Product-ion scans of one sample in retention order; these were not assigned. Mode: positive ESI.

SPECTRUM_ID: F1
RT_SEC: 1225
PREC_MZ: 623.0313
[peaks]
> 623.032, 999
> 540.007, 765
> 393.971, 420
> 477.990, 393
> 475.994, 314
> 558.016, 295
> 331.954, 283
> 455.988, 274
> 413.977, 246
> 415.973, 191
> 351.960, 174
> 289.942, 170
> 125.992, 118
> 269.937, 113
> 290.927, 105
> 541.010, 104
> 291.939, 90
> 333.950, 88
> 287.949, 82
> 329.958, 78
> 395.967, 77
> 353.954, 77
> 373.965, 75
> 309.953, 73
> 311.946, 68
> 274.933, 67
> 457.984, 65
> 391.977, 62
> 267.941, 58
> 292.925, 57
> 349.964, 57
> 352.946, 53
> 478.990, 52
> 411.982, 51
> 371.970, 51
> 186.964, 51
//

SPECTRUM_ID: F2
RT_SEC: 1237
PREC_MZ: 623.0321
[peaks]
> 540.006, 999
> 623.031, 799
> 477.989, 577
> 393.971, 526
> 475.994, 407
> 455.987, 384
> 558.019, 349
> 331.954, 331
> 413.978, 317
> 415.972, 261
> 351.960, 240
> 289.943, 221
> 269.937, 158
> 353.956, 129
> 291.938, 127
> 290.928, 124
> 125.991, 124
> 329.958, 124
> 541.009, 123
> 395.969, 118
> 457.984, 118
> 373.964, 106
> 309.953, 103
> 333.949, 100
> 311.947, 99
> 274.933, 98
> 352.946, 94
> 349.965, 90
> 186.963, 83
> 391.974, 80
> 267.942, 75
> 287.948, 74
> 248.981, 68
> 292.924, 65
> 478.992, 64
> 245.937, 63
//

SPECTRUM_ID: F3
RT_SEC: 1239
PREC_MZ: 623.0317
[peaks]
> 623.031, 999
> 540.006, 762
> 393.970, 364
> 477.989, 361
> 475.994, 304
> 558.016, 285
> 455.988, 259
> 331.954, 248
> 413.976, 247
> 289.943, 180
> 415.971, 174
> 351.959, 169
> 541.009, 112
> 269.937, 111
> 125.991, 93
> 457.984, 91
> 329.958, 91
> 353.958, 90
> 290.927, 85
> 352.947, 83
> 291.938, 83
> 311.947, 79
> 373.963, 76
> 333.950, 74
> 395.968, 71
> 287.947, 67
> 274.933, 56
> 391.974, 56
> 186.963, 53
> 371.968, 50
> 248.980, 50
> 292.925, 48
> 309.952, 48
> 267.940, 47
> 411.983, 45
> 349.965, 44
//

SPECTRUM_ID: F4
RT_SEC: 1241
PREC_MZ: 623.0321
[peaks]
> 623.032, 999
> 540.006, 777
> 477.989, 430
> 393.970, 398
> 475.995, 338
> 558.016, 311
> 455.987, 275
> 413.977, 265
> 331.953, 248
> 415.972, 230
> 351.959, 183
> 289.943, 138
> 290.928, 124
> 269.937, 108
> 125.991, 106
> 353.956, 97
> 291.938, 93
> 541.009, 90
> 287.947, 89
> 457.983, 86
> 395.965, 86
> 311.948, 83
> 333.948, 81
> 274.931, 81
> 373.964, 80
> 329.959, 77
> 478.990, 69
> 309.952, 65
> 352.945, 64
> 292.923, 61
> 267.941, 61
> 186.963, 56
> 245.938, 49
> 371.968, 47
> 248.980, 45
> 411.979, 45
//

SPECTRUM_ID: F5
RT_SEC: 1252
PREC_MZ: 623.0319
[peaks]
> 623.032, 999
> 540.007, 892
> 477.990, 503
> 393.971, 476
> 475.995, 340
> 331.955, 337
> 413.977, 317
> 455.987, 303
> 558.018, 290
> 415.973, 279
> 351.960, 210
> 289.943, 197
> 269.937, 163
> 125.991, 157
> 290.929, 151
> 333.949, 117
> 457.983, 109
> 353.957, 108
> 373.964, 104
> 311.947, 102
> 287.948, 102
> 291.939, 98
> 329.960, 96
> 395.966, 88
> 349.964, 86
> 186.964, 85
> 309.951, 85
> 391.975, 84
> 352.946, 80
> 541.009, 74
> 274.933, 73
> 411.980, 69
> 478.990, 68
> 247.934, 64
> 292.924, 59
> 267.942, 59
//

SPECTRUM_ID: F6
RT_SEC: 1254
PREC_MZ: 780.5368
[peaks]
> 780.527, 999
> 115.087, 289
> 148.004, 150
> 655.534, 121
> 197.081, 73
//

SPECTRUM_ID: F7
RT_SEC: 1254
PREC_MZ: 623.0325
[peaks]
> 623.031, 999
> 540.006, 764
> 393.970, 444
> 477.990, 426
> 475.993, 307
> 455.987, 299
> 558.017, 291
> 413.976, 279
> 331.954, 255
> 289.943, 181
> 415.972, 169
> 351.959, 164
> 269.936, 123
> 125.991, 111
> 457.984, 105
> 290.927, 105
> 353.957, 105
> 291.938, 100
> 311.946, 98
> 395.966, 90
> 329.958, 89
> 274.933, 83
> 352.945, 80
> 333.949, 73
> 541.006, 71
> 309.952, 70
> 373.962, 69
> 267.942, 66
> 391.975, 64
> 292.925, 63
> 288.933, 60
> 287.947, 59
> 115.087, 58
> 247.931, 56
> 349.965, 49
> 229.923, 49
//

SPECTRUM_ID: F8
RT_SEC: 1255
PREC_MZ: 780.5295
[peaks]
> 780.532, 999
> 115.086, 277
> 148.004, 157
> 655.539, 143
> 137.069, 55
> 197.081, 54
//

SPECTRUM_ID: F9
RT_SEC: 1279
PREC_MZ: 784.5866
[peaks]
> 115.087, 999
> 784.584, 615
> 782.541, 384
> 781.538, 287
> 377.318, 142
> 223.075, 123
> 70.066, 107
> 395.325, 66
> 240.102, 54
> 116.090, 50
//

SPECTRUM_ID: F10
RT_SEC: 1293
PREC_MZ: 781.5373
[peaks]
> 781.537, 999
> 779.521, 303
> 115.086, 216
> 197.081, 53
//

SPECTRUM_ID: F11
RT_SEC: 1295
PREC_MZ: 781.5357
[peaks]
> 781.537, 999
> 115.087, 256
> 779.524, 189
> 505.292, 76
> 573.352, 45
> 197.082, 37
//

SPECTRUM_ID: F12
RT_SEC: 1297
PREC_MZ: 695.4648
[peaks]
> 695.464, 999
> 115.086, 559
> 70.065, 81
> 141.066, 35
//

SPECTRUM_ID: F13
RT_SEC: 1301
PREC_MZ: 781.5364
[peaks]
> 781.538, 999
> 115.086, 153
> 779.523, 115
> 437.231, 58
> 197.080, 47
//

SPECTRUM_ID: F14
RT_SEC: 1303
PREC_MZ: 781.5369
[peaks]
> 781.536, 999
> 779.519, 179
> 115.087, 142
> 437.230, 107
> 197.081, 67
> 70.066, 51
//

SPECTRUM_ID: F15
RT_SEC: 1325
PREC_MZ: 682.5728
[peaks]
> 115.087, 999
> 682.571, 636
> 70.065, 123
> 323.269, 79
> 116.089, 52
//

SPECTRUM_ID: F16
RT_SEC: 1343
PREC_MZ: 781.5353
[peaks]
> 781.536, 999
> 779.520, 31
> 201.125, 15
//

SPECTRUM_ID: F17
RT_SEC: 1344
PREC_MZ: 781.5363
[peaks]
> 781.536, 999
> 260.175, 24
> 779.520, 20
> 201.125, 12
> 115.086, 11
//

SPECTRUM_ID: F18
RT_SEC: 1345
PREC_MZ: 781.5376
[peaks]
> 781.536, 999
> 779.518, 22
> 201.124, 15
//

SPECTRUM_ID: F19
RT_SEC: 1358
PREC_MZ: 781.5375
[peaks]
> 781.536, 999
> 779.520, 24
//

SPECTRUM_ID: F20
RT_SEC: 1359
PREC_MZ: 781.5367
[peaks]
> 781.536, 999
> 779.522, 34
//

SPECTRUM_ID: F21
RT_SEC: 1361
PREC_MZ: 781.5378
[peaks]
> 781.536, 999
> 779.517, 44
> 115.087, 13
//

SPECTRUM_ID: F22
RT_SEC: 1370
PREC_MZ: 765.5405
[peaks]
> 765.541, 999
> 115.086, 69
> 195.003, 51
//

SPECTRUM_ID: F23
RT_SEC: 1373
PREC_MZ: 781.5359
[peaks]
> 781.536, 999
> 779.521, 88
//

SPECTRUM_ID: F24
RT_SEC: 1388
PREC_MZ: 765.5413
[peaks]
> 765.542, 999
> 115.087, 73
> 272.103, 19
> 257.079, 12
> 70.066, 12
> 195.002, 11
//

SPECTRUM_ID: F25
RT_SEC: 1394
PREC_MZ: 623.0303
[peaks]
> 623.032, 999
> 115.087, 800
> 540.005, 465
> 477.996, 165
> 70.066, 145
//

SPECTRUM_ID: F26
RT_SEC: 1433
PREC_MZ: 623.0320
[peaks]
> 623.031, 999
> 540.006, 793
> 393.971, 465
> 477.991, 414
> 455.987, 376
> 475.993, 327
> 331.953, 316
> 413.978, 272
> 558.016, 271
> 415.972, 252
> 115.086, 238
> 351.961, 228
> 289.941, 160
> 353.956, 152
> 541.011, 139
> 269.936, 129
> 311.947, 123
> 291.939, 111
> 290.928, 108
> 373.968, 107
> 125.991, 102
> 333.949, 97
> 457.981, 97
> 274.934, 90
> 329.961, 88
> 287.950, 80
> 395.964, 69
> 248.980, 65
> 267.940, 64
//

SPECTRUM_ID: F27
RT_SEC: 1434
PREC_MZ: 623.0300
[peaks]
> 623.031, 999
> 540.007, 896
> 477.989, 519
> 393.970, 487
> 475.992, 371
> 413.977, 336
> 558.016, 323
> 115.087, 298
> 455.986, 285
> 351.959, 270
> 331.954, 238
> 289.943, 229
> 415.972, 200
> 269.936, 142
> 290.927, 130
> 125.991, 123
> 287.947, 118
> 333.948, 113
> 541.008, 112
> 311.947, 106
> 457.986, 101
> 353.958, 100
> 309.952, 88
> 395.968, 87
> 329.956, 86
> 247.933, 80
> 391.976, 80
> 274.933, 76
> 291.938, 72
> 168.002, 58
//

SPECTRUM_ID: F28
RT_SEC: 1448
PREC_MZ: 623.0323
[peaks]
> 623.030, 999
> 540.006, 737
> 477.989, 420
> 393.970, 415
> 475.992, 350
> 455.987, 297
> 413.977, 262
> 558.018, 260
> 331.953, 212
> 415.972, 207
> 289.944, 170
> 351.961, 165
> 269.938, 108
> 290.927, 107
> 287.948, 96
> 353.955, 94
> 541.008, 94
> 291.939, 91
> 329.958, 90
> 309.951, 84
> 311.946, 82
> 274.933, 81
> 125.991, 79
> 352.943, 78
> 457.984, 75
> 333.948, 73
> 391.976, 73
> 395.966, 70
> 373.964, 68
> 247.933, 61
> 186.965, 60
> 371.967, 57
> 349.964, 56
> 354.940, 53
> 292.923, 52
> 208.964, 50
//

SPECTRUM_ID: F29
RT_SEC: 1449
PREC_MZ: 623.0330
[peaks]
> 623.031, 999
> 540.006, 825
> 393.971, 482
> 477.989, 447
> 475.994, 340
> 558.018, 300
> 455.986, 283
> 413.975, 259
> 331.954, 258
> 415.972, 213
> 289.943, 201
> 351.960, 171
> 125.991, 133
> 269.936, 119
> 291.938, 119
> 333.950, 98
> 541.007, 98
> 395.966, 85
> 311.949, 84
> 329.958, 84
> 274.932, 82
> 457.984, 81
> 353.955, 80
> 287.947, 77
> 349.963, 76
> 371.967, 75
> 290.926, 73
> 186.963, 71
> 309.951, 70
> 245.937, 70
> 247.933, 67
> 373.965, 66
> 352.943, 64
> 267.940, 63
> 411.982, 55
> 248.979, 50
//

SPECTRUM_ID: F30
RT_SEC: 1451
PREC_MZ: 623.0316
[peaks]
> 623.032, 999
> 540.006, 748
> 477.989, 421
> 393.971, 387
> 475.995, 309
> 455.989, 276
> 413.977, 268
> 558.018, 239
> 331.954, 217
> 415.974, 190
> 351.961, 161
> 289.942, 153
> 269.937, 122
> 125.992, 109
> 541.012, 104
> 291.940, 102
> 457.982, 86
> 287.948, 84
> 290.927, 83
> 333.951, 78
> 395.969, 77
> 353.955, 77
> 274.933, 77
> 373.966, 69
> 311.947, 65
> 309.953, 63
> 329.958, 62
> 267.942, 61
> 349.964, 58
> 391.975, 54
> 292.923, 54
> 371.970, 53
> 245.937, 51
> 186.963, 51
> 229.922, 46
> 476.997, 46
//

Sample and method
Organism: Vibrio coralliilyticus
MS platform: impact II
Material: bacterial culture from coral isolate
Extract: dried (lyophilized) material
